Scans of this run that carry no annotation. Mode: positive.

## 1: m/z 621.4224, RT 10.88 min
74.0970[100]; 183.1622[55]; 185.1593[14]; 147.1855[10]

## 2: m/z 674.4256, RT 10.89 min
74.0970[100]; 183.1623[63]; 185.1591[14]; 147.1856[11]

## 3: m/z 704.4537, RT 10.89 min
74.0970[100]; 183.1623[41]; 185.1593[17]; 147.1857[6]; 75.1004[5]; 57.0706[3]

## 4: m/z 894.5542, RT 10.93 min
183.1623[100]; 74.0970[69]; 185.1593[34]; 403.2910[26]; 401.2938[17]; 147.1856[15]; 292.2278[7]; 294.2257[6]; 405.2868[4]

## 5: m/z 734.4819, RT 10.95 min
74.0970[100]; 183.1624[54]; 185.1593[50]; 147.1857[13]; 294.2257[4]; 184.1664[3]

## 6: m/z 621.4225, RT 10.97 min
74.0970[100]; 183.1624[55]; 185.1593[14]; 147.1856[10]

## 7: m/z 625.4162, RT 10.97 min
74.0970[100]; 185.1593[40]; 183.1624[29]; 147.1856[9]; 171.0139[4]

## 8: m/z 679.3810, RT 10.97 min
132.0552[100]; 74.0970[62]; 183.1624[20]; 134.0524[19]; 205.1445[14]; 241.1211[13]; 96.0790[9]; 352.1844[8]; 243.1180[7]; 350.1870[7]; 147.1855[5]; 185.1597[4]; 207.1414[3]

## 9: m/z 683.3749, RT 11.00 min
74.0970[100]; 132.0553[80]; 134.0523[80]; 243.1172[17]; 183.1620[16]; 185.1593[15]; 205.1444[14]; 207.1414[12]; 352.1821[11]; 96.0787[10]; 354.1811[9]; 241.1206[6]; 303.3099[6]; 303.3469[5]

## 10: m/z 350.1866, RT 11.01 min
74.0970[100]; 132.0553[61]; 96.0787[16]; 95.0859[5]; 67.0549[4]; 81.0705[4]; 109.1020[4]

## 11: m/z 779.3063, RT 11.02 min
74.0971[100]; 132.0552[51]; 183.1628[20]; 134.0518[10]; 205.1441[9]; 241.1215[6]; 96.0788[5]; 147.1863[4]; 57.0706[4]; 185.1596[4]; 243.1176[4]; 303.3192[3]; 371.2920[3]

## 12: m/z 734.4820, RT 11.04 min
74.0971[100]; 183.1624[47]; 185.1593[45]; 147.1855[12]; 294.2258[3]

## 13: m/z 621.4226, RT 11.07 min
74.0970[100]; 183.1623[48]; 185.1592[12]; 147.1857[9]

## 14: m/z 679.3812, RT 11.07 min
132.0552[100]; 74.0971[68]; 183.1625[21]; 134.0521[20]; 205.1443[20]; 241.1211[15]; 350.1862[9]; 96.0788[9]; 352.1829[9]; 243.1175[8]; 216.8158[5]; 147.1856[4]; 185.1591[4]

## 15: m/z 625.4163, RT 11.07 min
74.0971[100]; 185.1593[29]; 183.1624[19]; 171.0140[9]; 147.1856[7]; 217.0487[5]

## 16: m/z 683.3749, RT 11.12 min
74.0970[100]; 134.0523[96]; 132.0553[91]; 183.1622[19]; 185.1596[17]; 218.8237[15]; 243.1174[15]; 207.1412[14]; 205.1446[13]; 96.0789[13]; 352.1836[10]; 354.1800[9]; 241.1205[7]; 147.1859[5]

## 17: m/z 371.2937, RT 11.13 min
74.0970[100]; 91.0579[48]; 285.0097[36]; 73.0474[30]; 114.0738[7]; 355.0706[7]; 268.9781[7]; 57.0706[6]; 299.0615[5]; 216.9681[4]

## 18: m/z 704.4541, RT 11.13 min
74.0970[100]; 183.1627[34]; 217.8117[17]; 185.1591[14]; 147.1858[10]; 132.0554[7]; 158.1436[4]; 89.9065[4]; 656.8551[4]; 169.8175[4]; 330.8062[4]

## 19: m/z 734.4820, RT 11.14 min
74.0970[100]; 183.1624[51]; 185.1593[45]; 147.1855[13]; 294.2245[4]

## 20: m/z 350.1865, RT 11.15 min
74.0971[100]; 132.0552[74]; 96.0790[15]; 303.3397[5]

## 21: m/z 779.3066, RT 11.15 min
74.0971[100]; 132.0553[51]; 183.1622[18]; 134.0516[11]; 205.1444[7]; 241.1202[6]; 96.0787[5]; 147.1858[5]; 231.9818[4]; 303.3199[3]; 57.0707[3]; 305.0696[3]

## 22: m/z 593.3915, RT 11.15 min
74.0970[100]; 183.1626[28]; 216.8777[24]; 303.3318[8]; 147.1849[6]; 377.6644[5]; 310.3075[4]; 238.8914[4]; 191.0393[4]; 240.8736[4]

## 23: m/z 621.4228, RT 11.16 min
74.0970[100]; 183.1623[48]; 185.1593[11]; 147.1855[9]

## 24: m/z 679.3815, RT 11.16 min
132.0552[100]; 74.0970[66]; 183.1622[21]; 134.0524[19]; 205.1445[16]; 241.1209[14]; 350.1870[9]; 96.0788[8]; 243.1176[7]; 352.1835[6]; 216.8375[6]; 147.1854[4]; 185.1596[4]; 216.8112[3]

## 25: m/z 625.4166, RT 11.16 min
74.0970[100]; 185.1594[38]; 183.1623[24]; 171.0137[11]; 147.1853[9]; 217.0408[7]; 155.0190[3]

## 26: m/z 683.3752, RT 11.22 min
74.0971[100]; 132.0553[81]; 134.0521[68]; 217.7948[22]; 185.1599[16]; 183.1625[15]; 243.1182[14]; 96.0787[10]; 207.1408[9]; 352.1834[9]; 205.1442[8]; 303.3338[7]; 147.1863[6]; 354.1816[6]

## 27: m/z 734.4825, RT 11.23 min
74.0971[100]; 183.1624[47]; 185.1593[47]; 147.1856[13]; 294.2243[6]; 57.0705[4]; 184.1647[3]

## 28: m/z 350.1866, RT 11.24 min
74.0971[100]; 132.0553[62]; 96.0788[18]; 303.3164[7]; 232.9987[3]; 248.9735[3]; 174.8868[3]; 98.0410[3]

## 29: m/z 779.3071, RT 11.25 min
74.0971[100]; 132.0553[54]; 183.1627[18]; 216.9379[18]; 134.0522[13]; 205.1437[6]; 241.1204[6]; 303.3285[6]; 185.1594[5]; 96.0788[4]; 147.1857[4]; 57.0706[3]

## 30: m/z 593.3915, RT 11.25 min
74.0971[100]; 183.1622[35]; 185.1591[8]; 303.3167[8]; 147.1861[6]; 173.8041[6]; 546.0193[6]; 303.3496[6]

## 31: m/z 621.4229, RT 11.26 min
74.0970[100]; 183.1624[46]; 185.1593[11]; 147.1857[9]

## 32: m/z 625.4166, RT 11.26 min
74.0970[100]; 185.1598[40]; 183.1623[29]; 171.0141[12]; 147.1852[7]; 75.1006[3]

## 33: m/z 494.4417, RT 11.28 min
74.0970[100]; 217.8235[14]; 57.0706[10]; 303.3146[4]

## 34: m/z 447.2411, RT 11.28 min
74.0970[100]; 303.3441[13]; 303.3068[10]; 390.0922[7]; 69.0144[6]; 424.2400[6]; 365.9701[6]; 62.9670[6]; 128.9253[6]

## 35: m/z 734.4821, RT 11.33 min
74.0971[100]; 183.1625[35]; 185.1593[33]; 147.1856[8]; 57.0706[5]; 75.1003[3]

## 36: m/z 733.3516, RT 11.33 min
74.0970[100]; 183.1624[31]; 185.1598[16]; 184.1662[11]; 75.1004[9]; 57.0707[7]; 186.1629[7]; 147.1855[5]

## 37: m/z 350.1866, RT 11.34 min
74.0971[100]; 132.0553[71]; 96.0789[16]; 217.2635[8]; 303.3265[5]; 187.1074[4]; 148.9632[4]

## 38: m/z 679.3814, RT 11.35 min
132.0553[100]; 74.0971[69]; 134.0523[19]; 183.1626[19]; 241.1209[16]; 205.1443[13]; 352.1844[9]; 350.1888[8]; 96.0788[7]; 185.1589[5]; 243.1184[5]; 147.1857[4]; 207.1409[3]

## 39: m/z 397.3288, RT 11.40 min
397.3288[100]; 217.1103[12]; 74.0971[12]; 303.3257[4]; 73.9111[2]; 297.1785[2]

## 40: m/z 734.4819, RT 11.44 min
74.0970[100]; 183.1623[48]; 185.1591[44]; 147.1854[12]; 220.0871[7]

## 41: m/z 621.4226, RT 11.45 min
74.0970[100]; 183.1623[63]; 185.1593[15]; 147.1855[10]; 621.4189[5]

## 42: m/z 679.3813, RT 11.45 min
132.0551[100]; 74.0970[91]; 183.1620[24]; 205.1451[22]; 134.0519[18]; 241.1205[16]; 96.0787[10]; 350.1860[9]; 219.8020[9]; 243.1176[9]; 352.1827[8]; 147.1854[5]; 207.1423[5]; 185.1590[4]

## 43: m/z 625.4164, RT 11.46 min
74.0971[100]; 171.0141[27]; 185.1593[23]; 183.1622[18]; 303.3427[8]; 155.0190[6]; 147.1850[6]; 155.1092[5]; 303.3098[5]; 194.0302[4]; 75.1003[4]; 50.9706[4]; 72.9395[4]

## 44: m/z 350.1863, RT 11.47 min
74.0970[100]; 132.0552[70]; 96.0791[17]; 57.0703[5]; 303.3118[4]; 119.9639[4]; 315.3361[3]; 146.1245[3]; 221.7982[3]; 216.9378[3]

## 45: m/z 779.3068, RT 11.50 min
74.0970[100]; 132.0553[47]; 183.1625[18]; 134.0521[13]; 220.2020[8]; 205.1447[7]; 96.0787[6]; 185.1588[5]; 241.1199[5]; 303.3283[5]; 364.0377[4]

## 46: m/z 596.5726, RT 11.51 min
210.1852[100]; 74.0970[36]; 227.2119[25]; 218.0207[5]; 474.4309[5]; 491.4559[5]; 57.0707[5]

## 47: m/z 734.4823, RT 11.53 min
74.0971[100]; 185.1583[29]; 183.1617[28]; 470.6923[9]; 147.1857[6]; 303.3118[6]; 301.9340[6]; 157.8308[6]; 57.0705[6]; 635.6285[6]

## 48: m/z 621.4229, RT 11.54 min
74.0970[100]; 183.1625[53]; 621.4155[13]; 185.1591[12]; 147.1856[11]; 219.8222[8]; 219.7978[5]; 303.3222[3]; 232.2574[3]; 75.1005[3]

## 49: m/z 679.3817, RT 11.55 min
132.0552[100]; 74.0970[89]; 218.0733[26]; 183.1620[20]; 134.0519[14]; 241.1199[12]; 205.1433[12]; 350.1860[10]; 358.7453[7]; 96.0787[5]

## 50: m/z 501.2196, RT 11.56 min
74.0970[100]; 303.3279[6]; 183.1621[4]; 261.2665[4]; 331.2472[4]; 162.8009[4]; 87.1103[3]; 66.9509[3]

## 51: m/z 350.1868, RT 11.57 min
74.0970[100]; 132.0551[62]; 217.7854[25]; 96.0787[16]; 303.3346[6]; 186.1098[5]

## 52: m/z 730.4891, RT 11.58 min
74.0970[100]; 183.1623[77]; 185.1596[14]; 147.1856[10]

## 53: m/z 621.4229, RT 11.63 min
74.0970[100]; 183.1623[56]; 216.8300[23]; 185.1592[16]; 147.1858[9]; 303.3302[7]; 621.4169[4]

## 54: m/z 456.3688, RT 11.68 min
171.0140[100]; 197.0660[34]; 155.0192[25]; 153.0034[22]; 74.0972[10]; 433.3521[7]; 194.0304[7]; 137.0084[6]; 441.7405[6]; 303.3390[6]; 162.0394[5]; 89.9024[5]; 70.0073[5]; 149.0176[5]

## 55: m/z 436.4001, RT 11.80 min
74.0971[100]; 217.6655[17]; 217.6403[14]; 57.0706[9]; 136.4199[6]; 57.4998[5]

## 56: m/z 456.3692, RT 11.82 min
171.0140[100]; 197.0664[35]; 155.0191[26]; 153.0034[20]; 74.0972[15]

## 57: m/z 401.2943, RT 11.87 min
74.0970[100]; 129.9881[12]; 183.1626[11]; 218.2165[9]; 90.9772[7]; 147.1857[5]; 218.1908[4]; 80.9484[4]

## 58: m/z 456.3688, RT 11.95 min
171.0138[100]; 197.0660[45]; 153.0037[24]; 155.0195[20]; 179.0558[11]; 220.0827[10]; 194.0303[10]; 224.2428[8]; 74.0972[8]; 346.3969[7]; 93.9100[6]; 102.0746[6]

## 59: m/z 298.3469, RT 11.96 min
298.3467[100]; 74.0971[12]; 58.0367[2]

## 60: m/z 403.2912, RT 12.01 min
74.0970[100]; 217.7518[15]; 183.1632[10]; 217.7773[5]; 80.9484[4]; 147.1856[4]; 320.9140[4]; 303.3459[4]; 185.1605[3]; 134.8596[3]; 145.8271[3]

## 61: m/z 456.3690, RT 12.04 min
171.0142[100]; 197.0657[32]; 153.0031[25]; 155.0191[22]; 74.0972[11]; 224.2447[10]; 137.0090[7]; 85.0942[6]; 220.0844[6]; 195.0261[6]

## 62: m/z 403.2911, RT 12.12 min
74.0970[100]; 217.9447[12]; 183.1618[10]; 90.9773[5]; 318.0937[4]; 303.3234[4]; 277.7666[4]; 57.0704[3]; 145.9548[3]; 185.1602[3]

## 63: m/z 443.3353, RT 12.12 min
443.3360[100]; 185.0295[45]; 171.0137[16]; 167.0183[5]; 224.2354[5]; 153.0027[5]; 296.7872[4]; 74.0967[3]; 407.2629[3]; 389.1976[3]; 62.9044[3]

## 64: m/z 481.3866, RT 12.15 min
481.3861[100]; 217.2026[32]; 74.0969[13]; 303.3190[9]; 264.8442[6]; 82.9453[5]; 80.9735[5]

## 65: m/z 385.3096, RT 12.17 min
74.0970[100]; 303.3409[9]; 57.0705[7]; 246.2976[5]; 65.0753[5]; 175.2105[5]; 180.8152[5]; 108.0920[5]; 58.8871[5]

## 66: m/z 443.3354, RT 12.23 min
443.3364[100]; 185.0295[38]; 171.0143[12]; 153.0040[4]; 303.3317[4]; 422.0838[3]; 126.8310[3]; 56.0627[3]; 194.1410[2]; 213.9129[2]

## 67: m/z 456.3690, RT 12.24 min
171.0139[100]; 216.8403[39]; 197.0656[35]; 155.0189[24]; 153.0035[21]; 303.3206[10]; 137.0087[7]; 194.0315[7]; 178.0351[6]; 187.0768[5]

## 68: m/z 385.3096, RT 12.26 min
74.0971[100]; 303.3223[5]; 57.0707[4]; 138.9297[3]; 352.3084[3]; 315.0674[3]; 295.7256[3]; 120.0962[3]

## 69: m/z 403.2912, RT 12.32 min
74.0970[100]; 218.2310[16]; 218.2054[13]; 303.3235[9]; 80.9486[8]; 65.0649[6]; 141.1376[6]; 62.9825[6]; 67.0581[5]

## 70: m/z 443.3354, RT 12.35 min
443.3357[100]; 185.0299[40]; 171.0137[12]; 153.0033[5]; 167.0192[4]; 303.3266[3]; 311.3557[3]; 88.9141[2]; 410.4769[2]; 286.1960[2]; 123.1663[2]

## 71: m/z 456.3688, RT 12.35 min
171.0139[100]; 197.0662[34]; 155.0191[28]; 153.0032[20]; 181.0711[12]; 194.0301[8]; 155.8134[6]; 74.0975[5]; 157.9126[5]

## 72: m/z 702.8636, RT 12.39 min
226.9514[100]; 90.9772[71]; 158.9642[68]; 129.9879[16]; 221.1653[12]; 74.0971[9]; 362.9264[7]; 185.0689[5]

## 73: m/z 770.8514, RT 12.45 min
226.9513[100]; 90.9771[62]; 158.9643[53]; 129.9881[20]; 74.0969[12]; 362.9298[11]; 377.9587[7]; 315.1028[7]; 346.3085[6]; 479.0350[6]; 64.9782[6]; 224.2436[6]; 126.0770[6]; 228.0228[5]

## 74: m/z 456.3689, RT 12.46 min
171.0144[100]; 197.0667[36]; 155.0194[18]; 153.0037[16]; 74.0971[8]; 194.0299[7]; 224.2243[6]; 179.0572[6]; 184.8910[5]; 137.0089[5]; 195.0767[5]

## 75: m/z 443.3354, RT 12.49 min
443.3361[100]; 185.0299[38]; 171.0145[13]; 155.0199[6]; 303.3147[6]; 169.0353[5]; 167.0196[5]; 153.0040[4]; 142.9371[3]; 120.0345[3]; 286.8869[3]; 50.0781[3]

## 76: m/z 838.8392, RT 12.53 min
226.9518[100]; 158.9643[41]; 90.9770[38]; 216.9936[23]; 362.9261[18]; 129.9875[17]; 217.0189[16]; 303.3202[11]; 265.9622[10]; 114.0348[6]; 64.9781[6]; 597.3630[6]; 59.9102[5]

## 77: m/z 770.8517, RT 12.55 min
226.9517[100]; 90.9772[58]; 158.9643[55]; 129.9876[15]; 362.9254[10]; 303.3199[10]; 265.9624[8]; 402.0883[6]; 74.0967[6]; 293.0736[6]; 318.6787[5]; 64.9784[5]

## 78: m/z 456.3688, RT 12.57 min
171.0141[100]; 197.0661[34]; 153.0034[22]; 155.0195[18]; 178.0345[7]; 184.8897[6]; 441.9609[6]; 421.9234[6]; 128.9675[5]; 124.1171[5]; 93.1111[5]; 64.0736[4]

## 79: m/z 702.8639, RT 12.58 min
226.9516[100]; 90.9771[84]; 158.9642[64]; 129.9875[18]; 303.3345[8]; 362.9256[7]; 265.9616[5]; 379.6683[4]; 77.9283[4]; 202.8602[4]

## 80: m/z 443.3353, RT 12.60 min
443.3361[100]; 185.0298[42]; 217.2440[16]; 171.0148[10]; 303.3337[5]; 155.0198[4]; 153.0034[3]; 167.0195[3]; 153.0668[3]; 268.1877[3]; 100.0912[3]; 197.2052[3]

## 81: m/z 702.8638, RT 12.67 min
226.9515[100]; 90.9771[70]; 158.9643[61]; 129.9874[11]; 362.9276[8]; 80.9482[4]; 74.0967[4]; 612.9128[4]; 354.8338[4]; 493.3119[3]; 89.0260[3]

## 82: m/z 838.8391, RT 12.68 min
226.9515[100]; 158.9645[57]; 90.9773[46]; 362.9268[11]; 129.9881[11]; 303.3335[7]; 74.0969[6]; 621.3633[6]; 101.9478[5]; 472.5727[5]; 126.1696[5]; 64.9778[5]

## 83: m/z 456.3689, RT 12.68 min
171.0139[100]; 197.0663[41]; 217.0054[40]; 153.0037[27]; 155.0193[17]; 303.3267[14]; 184.8890[6]; 242.1402[6]; 241.9857[6]; 150.8198[5]; 74.0968[5]; 182.2234[5]

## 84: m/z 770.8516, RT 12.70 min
226.9517[100]; 158.9641[59]; 90.9771[57]; 129.9880[16]; 265.9635[8]; 362.9261[8]; 255.9355[5]; 224.2409[4]; 60.9633[4]; 172.8039[4]; 82.0356[4]; 117.9361[3]; 198.8780[3]

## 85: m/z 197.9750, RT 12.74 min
62.9824[100]; 129.9876[70]; 142.1591[32]; 85.9982[14]; 90.9773[11]; 176.1575[4]; 54.9316[4]

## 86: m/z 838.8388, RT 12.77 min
226.9513[100]; 158.9641[49]; 90.9771[42]; 362.9264[22]; 303.3366[15]; 129.9879[14]; 265.9620[8]; 645.9220[5]; 190.2451[5]; 412.3033[4]; 353.6546[4]; 65.0628[4]

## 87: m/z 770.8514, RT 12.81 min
226.9517[100]; 90.9771[56]; 158.9642[55]; 129.9876[12]; 362.9258[9]; 220.1192[9]; 265.9630[6]; 220.1432[5]; 294.9392[5]; 74.0968[3]; 118.9561[3]

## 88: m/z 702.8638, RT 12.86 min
226.9514[100]; 90.9771[64]; 158.9641[59]; 218.8239[9]; 129.9879[9]; 362.9251[5]; 265.9615[4]; 294.9406[3]

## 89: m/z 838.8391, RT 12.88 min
226.9515[100]; 90.9772[48]; 158.9641[47]; 216.9981[29]; 362.9290[19]; 129.9881[10]; 303.3289[8]; 430.9112[7]; 265.9644[5]; 255.9344[5]; 455.1391[4]; 140.1430[4]; 169.9364[3]

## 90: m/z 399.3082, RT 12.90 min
399.3102[100]; 74.0970[46]; 224.2348[8]; 72.0002[5]

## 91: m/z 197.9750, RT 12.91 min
62.9824[100]; 129.9877[76]; 142.1589[27]; 85.9983[13]; 90.9768[11]; 173.1464[4]; 183.8976[4]

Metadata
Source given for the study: environmental samples
MS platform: Q Exactive HF
Study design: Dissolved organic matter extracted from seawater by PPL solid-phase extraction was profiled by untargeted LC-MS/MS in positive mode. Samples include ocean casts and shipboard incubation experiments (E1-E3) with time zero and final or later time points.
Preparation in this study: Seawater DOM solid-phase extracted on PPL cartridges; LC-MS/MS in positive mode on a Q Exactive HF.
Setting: incubation experiment E1
Method: LC-MS/MS positive mode, Q Exactive HF
Material: seawater dissolved organic matter
Extract: PPL solid-phase extraction
Data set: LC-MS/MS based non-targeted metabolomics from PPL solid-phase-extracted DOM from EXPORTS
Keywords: DOM, LC-MS/MS
Repository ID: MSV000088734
